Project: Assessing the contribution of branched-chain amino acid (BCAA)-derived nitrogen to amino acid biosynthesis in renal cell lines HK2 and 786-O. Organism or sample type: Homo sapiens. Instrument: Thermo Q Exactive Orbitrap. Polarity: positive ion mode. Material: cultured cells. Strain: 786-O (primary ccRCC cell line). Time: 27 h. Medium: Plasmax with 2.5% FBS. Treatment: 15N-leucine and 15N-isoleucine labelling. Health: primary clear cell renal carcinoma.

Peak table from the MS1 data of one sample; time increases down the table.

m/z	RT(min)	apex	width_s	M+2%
453.186	2.89	3.4e5	18	-
323.180	2.89	2.1e5	16	-
233.151	2.89	2.0e5	14	-
125.096	2.89	1.0e5	10	-
439.380	2.89	1.0e5	16	-
184.096	2.92	9.3e5	17	-
221.115	2.92	5.8e5	17	-
326.173	2.92	5.1e5	14	-
306.305	2.92	3.0e5	17	-
264.081	2.92	2.5e5	16	-
346.072	2.92	2.3e5	16	-
323.094	2.92	2.2e5	17	-
101.107	2.92	1.6e5	42	-
260.196	2.92	1.6e5	14	-
125.107	2.92	1.5e5	49	-
243.096	2.92	1.4e5	18	-
98.023	2.92	1.1e5	9	-
129.127	2.92	1.1e5	16	-
98.984	2.94	6.0e5	14	-
258.072	2.94	5.5e5	17	-
247.128	2.94	3.9e5	13	-
103.955	2.94	2.8e5	188	-
220.144	2.94	1.8e5	14	-
267.094	2.94	1.6e5	12	-
175.143	2.94	1.4e5	11	-
242.109	2.94	1.1e5	18	-
98.022	2.94	1.0e5	10	-
370.044	2.94	1.0e5	14	-
357.131	2.96	7.9e5	13	-
88.075	2.96	6.7e5	124	-
132.065	2.96	6.5e5	26	-
379.113	2.96	5.7e5	12	-
274.164	2.96	2.9e5	16	-
86.096	2.96	2.2e5	9	-
90.055	2.96	2.1e5	5	-
85.088	2.96	1.1e5	8	-
247.143	2.96	1.1e5	7	-
264.050	2.98	7.5e5	12	-
305.123	2.98	6.4e5	17	-
318.278	2.98	1.6e5	19	-
242.068	2.98	1.5e5	12	-
134.117	2.98	1.2e5	14	-
158.096	2.98	1.1e5	55	-
619.141	3.00	2.1e5	19	-
161.091	3.00	1.7e5	19	-
212.084	3.00	1.2e5	29	-
279.153	3.03	1.3e6	12	-
97.991	3.03	1.6e5	48	-
87.044	3.03	1.1e5	81	-
246.097	3.03	1.1e5	19	-
267.076	3.05	2.1e5	17	-
253.138	3.05	1.6e5	14	-
278.210	3.05	1.3e5	13	-
242.062	3.05	1.2e5	13	-
212.105	3.05	1.1e5	22	-
258.278	3.07	2.1e5	26	-
617.145	3.07	1.9e5	26	-
245.094	3.09	1.0e6	16	-
165.075	3.09	7.8e5	18	-
276.179	3.09	6.0e5	14	-
98.984	3.09	5.5e5	5	-
348.324	3.09	5.0e5	22	-
198.086	3.09	3.9e5	15	-
227.101	3.09	1.1e5	25	-
182.102	3.11	8.1e5	17	-
187.057	3.11	6.8e5	17	-
291.154	3.11	6.7e5	18	-
170.164	3.11	5.0e5	13	-
178.107	3.11	3.1e5	17	-
309.164	3.11	2.7e5	15	-
200.091	3.11	1.6e5	22	-
147.064	3.11	1.6e5	15	-
331.146	3.11	1.4e5	13	-
171.076	3.11	1.3e5	27	-
103.038	3.11	1.2e5	14	-
127.072	3.11	1.1e5	12	-
155.067	3.13	5.6e5	12	-
143.081	3.13	5.0e5	13	-
310.234	3.13	2.9e5	44	-
250.121	3.13	2.5e5	12	-
317.130	3.13	2.2e5	12	-
295.149	3.15	5.3e5	12	-
269.100	3.15	4.2e5	13	-
98.984	3.20	5.7e5	6	-
281.294	3.20	4.6e5	24	-
236.112	3.20	2.4e5	35	-
244.164	3.20	1.4e5	18	-
250.987	3.20	1.3e5	41	-
149.091	3.20	1.1e5	12	-
237.021	3.22	9.1e5	19	11
309.202	3.22	3.1e5	31	-
225.095	3.22	3.0e5	12	-
262.164	3.22	1.1e5	30	-
144.927	3.22	1.0e5	39	-
345.085	3.24	5.2e5	20	-
275.122	3.24	2.6e5	15	-
112.050	3.24	1.3e5	17	-
159.076	3.24	1.1e5	13	-
258.099	3.26	4.7e5	18	-
234.917	3.26	3.2e5	33	-
